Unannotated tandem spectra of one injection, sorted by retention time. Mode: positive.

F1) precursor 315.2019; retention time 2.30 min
strong (>30%): 149.0581
medium (5-30%): 105.0318 315.1992 313.1620 177.0892 150.0597 132.1060 137.0601
weak (<5%): 111.0816 184.0521

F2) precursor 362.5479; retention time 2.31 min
strong (>30%): 163.0726
medium (5-30%): 105.0334 164.0756 165.0898 149.0221 143.1144 343.1483 305.1723 183.1120 321.1015

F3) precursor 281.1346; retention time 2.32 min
strong (>30%): 281.1340
medium (5-30%): 247.1314 111.1193 138.0978 218.0779 221.0689 279.1152 151.1114 165.0896 226.1537

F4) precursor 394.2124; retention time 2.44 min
strong (>30%): 394.2083
medium (5-30%): 133.0835 223.0964 243.1292 225.0398 300.0342 304.1255 105.0353 233.0735 375.1531

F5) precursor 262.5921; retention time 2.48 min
strong (>30%): 251.0845 247.1285
medium (5-30%): 227.0753 105.0698 158.0727 260.0871 175.0732 111.0431 98.9775 217.1218

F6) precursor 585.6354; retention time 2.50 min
strong (>30%): 585.6345
medium (5-30%): 337.1046 283.1499 129.1024 267.1536 221.0779 284.1480 323.1006 365.1378 217.0835

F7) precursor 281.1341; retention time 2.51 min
strong (>30%): 281.1342 265.1410
medium (5-30%): 279.1111 149.0214 206.0254 238.1238 263.0129 163.1472 217.0561 175.1167

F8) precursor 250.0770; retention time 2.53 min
strong (>30%): 250.0755
medium (5-30%): 193.0588 185.0513 172.1015 107.0495 149.0589 160.9882 194.0622 161.0311 206.0784

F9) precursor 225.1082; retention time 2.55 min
strong (>30%): 225.1076
medium (5-30%): 164.0700 123.0772 179.1027 125.0959 129.0661 198.1377 195.0685 175.0929 196.0889

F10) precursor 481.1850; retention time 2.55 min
strong (>30%): 137.0587 315.1217 297.1143
medium (5-30%): 138.0629 194.0689 205.0601 285.1078 221.0622 316.1234 481.1867

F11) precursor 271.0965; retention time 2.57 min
strong (>30%): 269.1618 181.0473 223.0518 119.0826 222.0997 141.0525 155.0562 205.0819 251.1395 105.0717

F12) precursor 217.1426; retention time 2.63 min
strong (>30%): 217.1409
medium (5-30%): 107.0831 125.0937 183.0992 126.1019 151.0706 145.0397 199.1296 205.1303 113.0948

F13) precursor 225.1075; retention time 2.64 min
strong (>30%): 209.1520 225.1086 191.1417
medium (5-30%): 127.1122 223.0945 99.0422 207.1351 151.1107 109.0645 207.1010

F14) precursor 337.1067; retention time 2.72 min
strong (>30%): 337.1027
weak (<5%): 141.0966 253.0935 260.1094 265.1258 249.0674 235.1297 134.0531 174.0527 196.0805

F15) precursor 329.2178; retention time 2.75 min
strong (>30%): 329.2169
medium (5-30%): 149.0582 175.1181
weak (<5%): 158.0901 311.2125 155.1055 294.1801 105.0333 183.0795 116.0698

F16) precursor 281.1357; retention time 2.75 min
strong (>30%): 281.1333
medium (5-30%): 121.0266 207.0647 165.0862 265.1444 279.1237 139.0363 279.0901 123.0423 175.1087

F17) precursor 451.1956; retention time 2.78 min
strong (>30%): 347.1474 421.1822 348.1550
medium (5-30%): 329.1366 205.0851 345.1386 155.0694 167.0645 175.0734 181.0494

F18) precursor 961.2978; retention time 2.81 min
strong (>30%): 181.0476 343.1031
medium (5-30%): 199.0574 344.1025 182.0498 475.1168 506.1323 505.1252 685.1948 565.1713

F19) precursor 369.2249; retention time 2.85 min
strong (>30%): 369.2226 367.2078 367.1705 367.1403
medium (5-30%): 167.0684 317.1740 183.0768 199.0958 254.1160 181.0273

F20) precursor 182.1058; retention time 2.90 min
strong (>30%): 163.1319 182.1052
medium (5-30%): 107.0693 164.1349
weak (<5%): 154.0729

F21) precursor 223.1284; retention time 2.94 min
strong (>30%): 223.1291 214.1231
medium (5-30%): 142.0648 205.1185 151.0682 160.0728 186.0886 201.0802 195.0934 205.1634

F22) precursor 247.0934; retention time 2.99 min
strong (>30%): 247.0923
medium (5-30%): 128.0577 155.1047 145.0152 163.0286 209.0728 119.0537 193.0774 193.1211 187.0688

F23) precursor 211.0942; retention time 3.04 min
strong (>30%): 211.0919
medium (5-30%): 167.0666 149.0567 95.0514 151.1097 177.0562 123.0794 137.0948 133.1022 209.1162

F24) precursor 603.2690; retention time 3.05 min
strong (>30%): 415.1633 245.0679 227.0576
medium (5-30%): 416.1657 263.0790 209.0471 417.1662 191.0353
weak (<5%): 433.1772

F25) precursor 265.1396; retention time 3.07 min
strong (>30%): 265.1400 209.1160 115.0540 249.1464 173.0610 205.0863
medium (5-30%): 263.1227 217.0852 190.0601 117.0680

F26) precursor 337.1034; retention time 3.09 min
strong (>30%): 337.1034
medium (5-30%): 335.1453 335.1826 263.2082 258.1123
weak (<5%): 254.1193 216.1782 230.1022 235.1479 328.0762

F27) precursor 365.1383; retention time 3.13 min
strong (>30%): 365.1343
medium (5-30%): 363.1722
weak (<5%): 339.1295 327.0758 267.2003 153.0884 167.0325 229.1652 328.1013 187.0499

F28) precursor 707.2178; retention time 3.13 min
strong (>30%): 365.1348 181.0509
medium (5-30%): 366.1410 343.1026 365.1942 199.0609 151.0364 367.1378 367.2017 107.0454

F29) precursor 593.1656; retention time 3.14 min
strong (>30%): 441.1163 303.0839
medium (5-30%): 442.1174 151.0367 307.1509 139.0377 289.0639 181.0458 283.1504 304.0909

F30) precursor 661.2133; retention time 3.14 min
strong (>30%): 181.0483 319.1156 301.1054
medium (5-30%): 343.1022 365.1324 137.0581 177.0520 182.0445 325.0882 152.0386

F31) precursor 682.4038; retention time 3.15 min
strong (>30%): 365.1321 337.1046 366.1379
medium (5-30%): 341.1523 338.1106 365.1950 284.1537 107.0476 682.4032 341.1927

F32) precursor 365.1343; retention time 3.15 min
strong (>30%): 365.1342
medium (5-30%): 363.1771 167.0712
weak (<5%): 188.0682 363.2116 267.0878 143.1070 363.1292 127.1152 248.1378

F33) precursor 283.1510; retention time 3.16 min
strong (>30%): 283.1492
medium (5-30%): 253.0838 281.1298 191.1028 254.0871 165.0668 225.0880 155.0914 108.0597 113.0260

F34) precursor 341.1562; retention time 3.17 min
strong (>30%): 163.0730 105.0327
medium (5-30%): 339.1779 341.1540 181.0451 107.0486 164.0761 311.0932 147.0437 281.1787

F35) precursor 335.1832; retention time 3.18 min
strong (>30%): 335.1804 150.0611
medium (5-30%): 149.0584 151.0647 283.1424 105.0349 333.1648 239.1741 123.0110 249.0359

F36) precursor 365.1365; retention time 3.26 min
strong (>30%): 365.1341
medium (5-30%): 363.1766
weak (<5%): 243.0986 195.1018 309.1690 331.1841 167.0710 309.2120 363.1423 151.0389

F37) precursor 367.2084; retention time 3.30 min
strong (>30%): 365.1347 367.2067
medium (5-30%): 251.1245 309.1660 365.1917 252.1270 195.1021

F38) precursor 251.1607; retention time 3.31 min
strong (>30%): 251.1604
medium (5-30%): 249.1486 249.1067
weak (<5%): 167.0864 209.0239 141.0500 157.0171 153.0515 163.1090 237.0847

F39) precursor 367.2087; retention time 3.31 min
strong (>30%): 365.1348 367.2075
medium (5-30%): 251.1251 309.1636 365.1903 209.1114 279.1355 291.1568 263.1256 252.1286

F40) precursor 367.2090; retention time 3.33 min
strong (>30%): 365.1350 367.2069
medium (5-30%): 251.1241 309.1632 365.1903
weak (<5%): 127.0748

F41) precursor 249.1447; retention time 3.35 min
strong (>30%): 249.1432
medium (5-30%): 247.0945 207.0797 132.0579 184.0897 123.1191 121.0673 202.0580 239.1157 107.0865

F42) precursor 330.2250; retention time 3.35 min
strong (>30%): 149.0575
medium (5-30%): 277.1777 105.0316 295.1867 151.0721 137.0925 213.1145 189.1030 324.1233 293.1769

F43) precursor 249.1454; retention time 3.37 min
strong (>30%): 249.1445
medium (5-30%): 172.0858 147.9976 188.0900 133.0490 184.1032 191.0616 231.1469 91.0548 158.9288

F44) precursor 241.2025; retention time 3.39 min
strong (>30%): 241.2019
medium (5-30%): 239.1232 163.0768 239.0840 207.1331 181.0802 121.0966 218.0986 123.1125 220.0889

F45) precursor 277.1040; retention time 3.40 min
strong (>30%): 277.1027
medium (5-30%): 275.0813 243.1352 187.1378 241.1846 163.0709 243.1569
weak (<5%): 147.1185 262.1427 104.9982

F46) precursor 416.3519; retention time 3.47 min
strong (>30%): 416.3505
medium (5-30%): 379.2414 381.1888 98.0945
weak (<5%): 381.2253 361.2310 275.0581 131.0863 273.1304 380.2472

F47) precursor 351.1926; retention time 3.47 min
strong (>30%): 349.1966 349.1646 111.0405 181.1343 185.1134 256.1038
medium (5-30%): 155.0320 171.0617 180.0777 218.1293

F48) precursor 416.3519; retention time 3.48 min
strong (>30%): 416.3496
medium (5-30%): 401.2192 123.0764 379.2485 155.1049 361.2489 329.2005 274.1389 272.1937 249.1488

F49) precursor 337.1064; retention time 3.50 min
strong (>30%): 337.1032
medium (5-30%): 335.1797
weak (<5%): 203.1049 155.1072 230.1081 205.0732 319.1541 247.0780 179.0874 229.0636

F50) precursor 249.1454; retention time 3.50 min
strong (>30%): 249.1445
medium (5-30%): 233.1231 219.0876 247.0823
weak (<5%): 117.0755 229.0745 167.0709 107.0844 142.0577 195.0572

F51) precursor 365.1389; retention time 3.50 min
strong (>30%): 365.1347
weak (<5%): 167.0735 311.2112 291.1966 141.0548 313.1714 347.2245 249.1488 313.2066 155.0576

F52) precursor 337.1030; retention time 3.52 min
strong (>30%): 337.1021
medium (5-30%): 335.1817 335.1503
weak (<5%): 149.0977 176.0755 142.9548 209.0699 108.9856 173.0636 189.0850

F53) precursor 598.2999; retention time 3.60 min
strong (>30%): 598.2980 184.0718
medium (5-30%): 124.9986
weak (<5%): 167.0652 337.1025 251.1684 416.1520 166.0600 303.0947 303.2117

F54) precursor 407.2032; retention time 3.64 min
strong (>30%): 407.2009
medium (5-30%): 405.2216 295.1704 245.1436 365.1296 405.1968 277.1691 373.1894 244.1498 197.0810

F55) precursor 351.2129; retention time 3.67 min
strong (>30%): 351.2120
medium (5-30%): 349.1988 349.1571
weak (<5%): 291.1912 247.1352 134.0485 167.0145 139.0787 219.0965 155.1023

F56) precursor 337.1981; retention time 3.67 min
strong (>30%): 337.1952
medium (5-30%): 335.1814 251.1235 252.1044 303.1646 171.1170 285.1131 295.0716 205.1416 229.1592

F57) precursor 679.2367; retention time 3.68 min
strong (>30%): 365.1335 337.1015 338.1029 366.1359
medium (5-30%): 351.2094 363.2240 133.1006 163.0710 151.0755 163.1065

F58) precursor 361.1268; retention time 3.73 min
strong (>30%): 163.0745 105.0330
medium (5-30%): 164.0773 329.1022 333.1278 361.1298 359.1359 167.0695 193.0605 151.0731

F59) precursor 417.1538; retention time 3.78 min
strong (>30%): 191.0681 181.0474
medium (5-30%): 167.0678 213.1115 192.0717 227.1252 243.1197 379.2079 383.1996 142.0956

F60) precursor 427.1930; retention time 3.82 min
strong (>30%): 427.1921 425.2132
medium (5-30%): 227.1239 151.0388 223.0946 393.2211 233.0811 413.2141 377.2298 275.1256

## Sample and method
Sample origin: Homo sapiens
MS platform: maXis
Sample: material: skin swab
Title: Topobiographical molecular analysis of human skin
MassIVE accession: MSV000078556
